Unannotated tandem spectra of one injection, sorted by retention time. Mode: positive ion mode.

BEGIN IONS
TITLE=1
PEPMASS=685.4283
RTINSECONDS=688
685.4329 100
226.9510 8
654.8979 5
655.6367 4
353.9101 4
411.3507 4
158.9621 4
505.3387 4
393.2515 4
536.4937 4
582.0719 4
107.9684 3
352.8924 3
386.8637 3
412.8700 3
433.1566 3
640.8849 3
626.6000 3
END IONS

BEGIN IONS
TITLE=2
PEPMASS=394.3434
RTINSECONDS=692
394.3430 100
226.9521 22
329.2453 18
134.0961 17
307.1972 13
322.2498 9
261.0736 9
178.9877 9
324.0628 8
355.1513 8
391.2104 8
392.1794 8
350.7950 8
354.9751 8
END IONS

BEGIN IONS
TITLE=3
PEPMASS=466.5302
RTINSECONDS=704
466.5322 100
464.2471 10
226.9472 9
425.1496 6
331.2100 6
263.1323 6
148.8479 6
296.9747 6
403.1891 6
449.2267 6
397.2324 5
326.6724 5
217.1158 5
248.1514 5
294.9305 5
462.3694 5
END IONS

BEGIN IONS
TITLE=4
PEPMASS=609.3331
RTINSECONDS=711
609.3397 100
283.2667 19
270.9721 15
338.9559 13
601.3560 12
158.9705 11
576.3825 10
336.9398 9
226.9469 8
289.9071 8
560.9518 8
606.4330 8
136.0077 8
269.9595 8
606.3840 8
312.2972 8
565.5359 8
473.9065 7
END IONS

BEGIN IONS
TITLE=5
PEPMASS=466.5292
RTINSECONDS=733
466.5346 100
226.9474 17
330.9384 8
447.2294 8
350.9138 7
244.8671 7
464.7909 7
254.0556 6
464.1860 6
464.2598 6
253.9985 6
431.3817 6
398.1137 6
135.0021 6
463.3073 6
454.0022 5
270.9774 5
464.3576 5
END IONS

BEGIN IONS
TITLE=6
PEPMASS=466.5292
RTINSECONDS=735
466.5343 100
348.3053 9
464.3707 9
329.1055 8
395.8812 8
226.9498 8
205.1184 7
254.7256 7
135.0030 7
460.9800 7
464.2399 6
464.7354 6
288.0260 6
329.2358 6
362.9263 6
398.2251 6
156.1375 6
395.2043 6
END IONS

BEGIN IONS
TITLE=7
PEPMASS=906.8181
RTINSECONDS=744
226.9499 100
770.8452 22
158.9629 21
430.9108 18
635.8913 18
362.9256 17
634.8724 17
702.8646 17
227.9544 16
498.8948 13
431.9249 13
294.9384 12
838.8377 12
838.8000 9
384.2531 9
323.1491 8
702.0797 8
301.2291 8
END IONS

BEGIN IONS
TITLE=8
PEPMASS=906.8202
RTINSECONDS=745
226.9512 100
634.8766 41
362.9212 34
158.9658 32
770.8643 29
430.9146 26
703.8746 23
294.9391 21
702.8528 20
566.8948 20
227.9510 15
498.8984 14
635.8871 12
425.1500 11
312.0195 10
186.8856 10
437.2097 10
704.8655 10
END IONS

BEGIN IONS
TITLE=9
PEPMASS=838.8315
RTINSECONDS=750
226.9527 100
362.9282 28
702.8671 19
158.9651 19
634.8765 17
430.9148 15
566.8871 13
498.9014 13
294.9382 10
270.9774 7
69.0406 6
431.9166 6
125.9726 6
429.1110 5
358.8928 5
227.9502 5
227.9734 5
90.9699 5
END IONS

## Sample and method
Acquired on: maXis
Preparation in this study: Compounds in DMSO at 10 mM, pooled from plate wells, analysed by LC-MS/MS on a maXis qTOF.
Extract: DMSO
Run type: standard
Material: pooled drug library compounds in DMSO
Study: FDA(Selleckchemicals) NIHcollectionIandII
Accession: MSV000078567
